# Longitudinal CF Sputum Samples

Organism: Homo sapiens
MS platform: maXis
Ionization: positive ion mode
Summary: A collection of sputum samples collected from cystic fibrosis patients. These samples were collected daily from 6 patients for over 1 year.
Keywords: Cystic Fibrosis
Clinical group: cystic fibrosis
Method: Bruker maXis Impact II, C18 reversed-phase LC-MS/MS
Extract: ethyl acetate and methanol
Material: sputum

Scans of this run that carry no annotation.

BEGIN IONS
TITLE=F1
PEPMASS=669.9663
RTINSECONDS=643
669.969 100
429.288 38
666.989 35
115.113 24
214.160 21
184.077 21
355.344 21
186.143 20
485.365 19
257.228 18
603.416 18
289.233 17
173.153 15
529.446 15
396.234 15
189.146 14
177.112 14
487.335 13
264.268 13
201.106 12
369.267 12
204.094 12
END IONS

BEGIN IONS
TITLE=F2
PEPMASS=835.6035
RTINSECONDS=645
184.075 100
768.582 12
146.980 12
777.521 10
833.598 10
363.293 9
835.599 9
651.531 8
775.511 8
461.192 7
284.001 7
776.581 7
648.488 6
832.652 6
629.546 6
832.689 6
652.518 6
831.585 6
147.981 6
832.574 5
833.458 5
749.491 5
END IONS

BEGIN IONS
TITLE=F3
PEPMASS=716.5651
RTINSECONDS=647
184.075 100
264.267 14
577.515 12
265.277 6
337.273 4
185.080 4
518.493 4
578.512 4
339.285 4
506.493 4
239.238 3
536.494 3
86.099 3
519.508 3
135.120 2
716.556 2
163.207 2
282.282 2
340.290 2
125.000 2
699.559 2
537.508 2
END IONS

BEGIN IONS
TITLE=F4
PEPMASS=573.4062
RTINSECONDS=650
380.332 100
322.349 68
381.333 33
470.400 29
166.086 19
363.314 16
206.063 15
471.400 13
556.374 12
571.477 11
87.031 8
465.362 8
252.075 8
167.089 8
382.337 8
120.086 7
468.358 7
236.062 7
132.079 7
381.287 7
364.195 6
137.116 6
END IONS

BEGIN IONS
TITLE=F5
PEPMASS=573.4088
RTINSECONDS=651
380.333 100
573.412 65
381.344 48
120.083 28
174.089 19
207.061 13
166.084 12
337.294 12
135.118 11
471.399 10
99.026 10
249.146 10
323.347 10
168.094 10
391.296 9
185.204 9
143.088 9
235.090 8
322.356 8
461.270 8
527.420 8
103.056 8
END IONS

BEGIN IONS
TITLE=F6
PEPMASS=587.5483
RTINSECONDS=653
587.547 100
585.478 16
265.273 10
282.277 9
137.067 9
300.305 9
206.083 8
226.084 8
266.292 7
585.540 7
495.226 6
242.128 6
296.198 6
END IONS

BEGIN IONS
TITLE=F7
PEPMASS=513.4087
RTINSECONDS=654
354.319 100
513.410 39
296.331 29
355.322 26
410.398 23
297.333 19
86.099 13
116.054 12
283.267 11
320.323 9
356.321 8
411.400 8
181.055 8
441.223 8
467.399 8
181.196 8
357.317 7
269.229 7
307.320 7
511.329 7
190.095 6
135.120 6
END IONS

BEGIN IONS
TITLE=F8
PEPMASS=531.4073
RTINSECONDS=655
105.002 100
345.206 16
123.011 15
107.001 14
159.011 8
217.126 7
487.351 6
85.065 6
529.418 6
171.138 6
529.347 6
176.993 5
121.103 5
195.040 5
177.023 5
361.269 5
161.020 5
273.184 5
391.326 4
441.247 4
157.085 4
240.134 4
END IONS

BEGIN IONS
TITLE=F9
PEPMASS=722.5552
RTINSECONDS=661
184.075 100
722.555 83
720.591 6
185.078 6
681.481 5
164.009 3
540.470 2
120.968 2
578.520 2
542.492 2
682.482 2
664.479 2
337.274 2
125.000 2
482.362 1
263.238 1
104.111 1
146.982 1
579.524 1
541.474 1
679.477 1
563.548 1
END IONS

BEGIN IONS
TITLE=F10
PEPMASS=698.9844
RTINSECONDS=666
184.072 100
339.290 82
364.259 42
337.273 31
185.079 15
698.986 14
561.524 12
365.264 11
682.559 6
520.514 6
340.289 5
521.513 5
279.268 5
338.273 4
413.323 4
559.511 4
155.013 4
438.295 4
264.268 4
313.273 4
502.495 3
331.249 3
END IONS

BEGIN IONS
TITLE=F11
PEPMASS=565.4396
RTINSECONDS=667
264.268 100
282.280 44
406.354 43
565.437 34
252.269 20
265.272 14
462.431 14
407.351 13
389.329 13
310.310 12
172.079 12
236.239 11
140.111 11
311.315 10
519.438 9
283.288 8
132.103 7
417.317 7
348.366 6
360.363 6
116.055 6
87.105 6
END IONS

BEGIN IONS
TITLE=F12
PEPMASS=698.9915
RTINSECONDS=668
184.075 100
339.290 88
337.276 33
364.263 26
698.991 20
561.530 16
340.291 10
279.271 8
338.284 8
521.523 5
696.001 5
682.564 5
438.309 4
265.271 4
559.509 4
462.286 3
543.518 3
263.242 3
688.019 3
557.447 3
365.279 3
413.347 3
END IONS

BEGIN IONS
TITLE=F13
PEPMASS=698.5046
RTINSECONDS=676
184.076 100
339.290 38
337.273 21
514.463 18
119.086 15
364.256 13
363.190 9
638.452 8
279.268 8
120.090 8
210.085 7
264.267 7
265.254 6
261.256 6
104.110 6
247.241 5
514.511 5
382.361 5
375.369 5
136.118 5
359.035 4
173.152 4
END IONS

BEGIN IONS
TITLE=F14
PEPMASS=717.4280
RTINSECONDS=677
184.075 100
497.281 52
717.429 16
498.283 14
577.521 12
578.527 9
475.302 3
193.159 3
579.535 3
277.277 3
185.074 2
498.332 2
337.310 2
156.111 2
228.159 2
567.323 2
124.999 2
239.226 2
324.066 2
392.241 2
339.281 2
133.101 2
END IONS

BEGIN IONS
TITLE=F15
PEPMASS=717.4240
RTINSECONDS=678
184.075 100
497.278 99
717.422 34
498.284 23
577.519 14
578.537 8
499.292 8
185.077 7
339.286 7
441.213 6
313.287 6
353.306 5
579.527 4
165.091 4
133.096 3
167.152 3
97.105 3
714.441 3
146.983 3
265.109 3
265.254 3
421.239 3
END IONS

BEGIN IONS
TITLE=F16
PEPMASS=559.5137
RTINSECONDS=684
559.517 100
177.143 10
212.237 9
456.201 7
117.055 6
199.073 6
302.254 6
503.358 6
254.072 6
247.163 5
557.493 5
195.101 5
284.053 5
501.467 5
375.201 5
497.444 5
END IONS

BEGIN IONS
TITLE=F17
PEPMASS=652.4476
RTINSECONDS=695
551.324 100
495.263 69
607.393 37
496.266 31
584.498 31
552.335 31
439.200 24
425.222 9
315.199 9
255.117 9
281.139 8
413.294 8
260.091 8
554.337 8
297.124 8
308.294 7
307.109 7
589.491 7
377.295 6
264.263 6
649.561 6
293.199 6
END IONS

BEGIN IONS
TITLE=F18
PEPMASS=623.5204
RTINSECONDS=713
623.519 100
113.063 9
254.286 8
251.138 8
295.159 8
233.126 8
549.379 8
416.227 7
621.408 7
391.166 7
351.146 7
284.260 7
266.254 6
593.701 5
END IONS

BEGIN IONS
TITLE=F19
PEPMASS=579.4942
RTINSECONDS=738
579.491 100
299.306 11
179.129 9
282.283 8
310.304 8
251.140 8
266.279 7
576.412 6
285.280 6
275.230 6
153.054 6
296.251 6
268.123 6
371.363 6
519.536 5
549.206 5
333.199 5
303.173 5
560.457 5
152.108 5
391.269 5
493.299 5
END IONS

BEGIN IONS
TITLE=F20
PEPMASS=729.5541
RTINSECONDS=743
184.075 100
339.288 41
146.984 14
164.009 13
340.305 11
545.462 11
669.462 10
392.296 10
544.513 6
523.468 6
390.279 6
663.523 6
133.101 6
307.297 6
670.606 6
591.569 6
247.117 5
683.484 5
135.114 5
668.513 5
547.463 5
682.499 5
END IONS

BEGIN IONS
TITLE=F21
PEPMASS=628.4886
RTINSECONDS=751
560.500 100
561.505 49
367.372 13
264.266 12
562.519 7
282.275 7
350.361 6
121.105 6
502.255 5
181.090 5
323.164 5
402.414 5
349.344 5
366.358 5
365.355 4
299.066 4
285.187 4
223.124 4
207.098 4
311.185 4
307.255 4
626.644 4
END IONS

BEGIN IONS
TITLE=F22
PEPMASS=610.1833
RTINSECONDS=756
355.069 100
285.012 33
239.094 29
356.066 27
357.073 24
167.056 23
299.064 22
221.084 20
303.021 18
281.049 18
373.077 17
418.998 17
400.983 17
415.031 16
300.065 15
267.004 13
301.072 11
251.137 11
240.097 10
372.103 10
608.508 10
286.015 10
END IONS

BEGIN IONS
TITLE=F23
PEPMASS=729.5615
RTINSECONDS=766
184.075 100
339.295 55
337.274 30
544.509 17
669.449 16
545.452 13
338.300 13
587.531 13
392.298 12
185.075 11
340.299 9
670.602 8
668.494 8
726.544 7
181.084 7
255.125 7
466.335 7
164.006 6
146.981 6
364.295 6
81.074 6
670.459 6
END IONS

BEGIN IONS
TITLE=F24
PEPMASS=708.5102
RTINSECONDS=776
184.074 100
663.450 43
607.390 35
551.327 26
664.453 19
495.261 17
608.392 16
552.326 10
185.081 7
639.501 5
496.274 5
665.443 5
706.540 4
666.508 4
439.201 3
641.501 3
664.522 3
131.069 3
497.314 3
125.000 3
295.149 2
502.521 2
END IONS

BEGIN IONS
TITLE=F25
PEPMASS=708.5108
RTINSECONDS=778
607.393 100
663.453 89
551.327 87
495.265 48
664.455 45
608.392 35
184.075 34
552.331 32
496.267 17
609.404 9
439.203 8
665.460 7
553.332 6
185.079 4
708.511 4
440.201 2
497.266 2
706.559 1
441.212 1
190.170 1
495.347 1
490.358 1
END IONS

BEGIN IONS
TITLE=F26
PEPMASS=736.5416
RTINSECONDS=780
184.074 100
185.077 15
608.386 13
667.515 11
607.394 10
734.466 9
496.292 6
552.336 5
663.465 5
670.604 5
245.222 5
551.325 5
591.531 5
495.258 5
734.581 5
120.967 5
625.334 5
269.242 4
575.605 4
434.225 4
733.552 4
133.085 4
END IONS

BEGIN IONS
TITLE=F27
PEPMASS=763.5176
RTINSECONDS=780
184.074 100
101.073 99
185.078 13
707.495 10
760.585 7
761.581 5
759.569 4
164.012 4
98.073 4
125.002 4
97.075 3
102.095 3
102.131 3
625.513 3
708.541 2
607.392 2
759.616 2
495.255 2
420.255 2
663.451 2
467.267 2
288.267 2
END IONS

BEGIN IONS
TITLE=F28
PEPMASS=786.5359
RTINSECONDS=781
184.074 100
124.088 52
125.085 14
122.099 8
123.094 7
784.595 7
664.459 6
607.392 5
663.459 4
552.343 4
551.332 3
495.269 3
186.082 3
185.078 3
146.985 2
608.384 2
665.450 2
98.985 2
783.588 2
126.077 2
339.294 2
722.492 2
END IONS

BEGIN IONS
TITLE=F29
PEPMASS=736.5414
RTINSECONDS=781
184.074 100
607.383 14
667.518 13
608.393 10
663.452 10
185.079 9
551.328 9
279.267 8
557.499 8
164.013 8
668.528 8
323.184 7
117.069 7
693.558 7
695.492 7
145.999 6
347.196 6
120.965 6
701.400 6
489.319 6
146.984 6
681.487 6
END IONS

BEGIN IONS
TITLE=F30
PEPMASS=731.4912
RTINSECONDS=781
184.075 100
687.445 35
686.440 34
339.291 25
392.299 12
185.076 11
688.448 10
587.535 9
337.269 9
728.518 8
589.558 5
607.386 5
663.447 5
552.333 4
97.101 4
669.446 4
367.326 3
135.116 3
523.456 3
608.415 3
338.287 3
466.321 3
END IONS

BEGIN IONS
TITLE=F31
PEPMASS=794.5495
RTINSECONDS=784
184.072 100
663.443 44
664.454 40
735.533 38
607.390 34
552.332 29
792.584 24
608.386 16
146.984 15
551.329 15
185.075 15
589.559 14
130.161 12
733.519 10
495.248 9
665.443 8
734.506 7
607.505 7
655.560 7
222.090 7
591.535 7
136.062 6
END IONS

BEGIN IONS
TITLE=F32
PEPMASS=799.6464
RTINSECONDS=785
184.074 100
665.453 9
139.091 8
796.612 7
140.084 7
163.154 7
759.539 7
757.518 7
185.073 7
797.533 7
138.102 7
608.393 5
799.641 5
164.008 5
146.980 5
81.073 5
758.510 5
737.554 4
796.513 4
736.538 4
743.458 4
120.973 4
END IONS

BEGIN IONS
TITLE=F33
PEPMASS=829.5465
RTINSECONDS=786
184.075 100
165.114 19
645.485 14
166.097 12
647.490 10
185.075 9
646.492 9
785.550 8
827.575 8
167.104 8
146.984 8
184.109 8
86.099 7
191.066 6
826.677 6
771.487 6
184.137 6
790.600 5
446.338 5
385.275 5
808.572 5
770.481 5
END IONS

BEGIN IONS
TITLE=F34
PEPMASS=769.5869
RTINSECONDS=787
184.074 100
709.508 11
766.578 8
707.497 8
767.576 7
185.077 7
769.584 7
164.009 6
627.530 6
708.504 6
146.983 6
710.515 5
86.097 5
605.548 4
625.512 4
563.547 2
711.507 2
561.518 2
101.073 2
125.004 2
723.490 2
725.510 2
END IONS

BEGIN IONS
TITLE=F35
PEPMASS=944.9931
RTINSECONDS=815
944.986 100
361.188 76
925.516 70
913.327 65
684.094 64
765.096 56
342.300 53
787.611 53
335.145 52
828.544 52
783.795 51
788.929 45
270.919 41
246.864 39
702.494 39
484.848 38
144.989 37
579.189 36
758.513 36
875.690 35
911.099 35
377.171 34
END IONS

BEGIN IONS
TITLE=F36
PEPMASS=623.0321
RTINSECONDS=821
623.029 100
540.000 79
247.932 39
188.859 39
392.796 37
474.756 37
319.896 34
244.933 33
332.976 32
110.061 32
404.892 31
539.319 31
170.943 29
167.993 29
393.975 29
450.490 28
310.927 27
475.992 26
452.844 26
533.689 26
537.913 26
358.670 26
END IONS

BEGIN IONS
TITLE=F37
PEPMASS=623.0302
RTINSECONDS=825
540.010 100
623.028 76
558.022 71
476.988 58
430.392 43
270.926 37
434.871 31
434.529 29
418.375 29
221.087 28
376.806 28
395.817 27
539.771 27
601.275 27
208.961 27
333.976 27
191.971 26
556.707 26
444.300 25
265.269 24
420.860 24
431.762 23
END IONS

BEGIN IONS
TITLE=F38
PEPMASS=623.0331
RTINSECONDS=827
623.036 100
540.007 58
413.984 39
469.336 33
477.991 31
558.022 26
365.828 24
416.956 22
451.249 21
394.982 21
393.974 21
203.988 20
124.040 20
532.216 19
602.058 19
427.924 18
371.112 18
415.982 18
370.934 17
535.242 17
473.102 17
589.777 16
END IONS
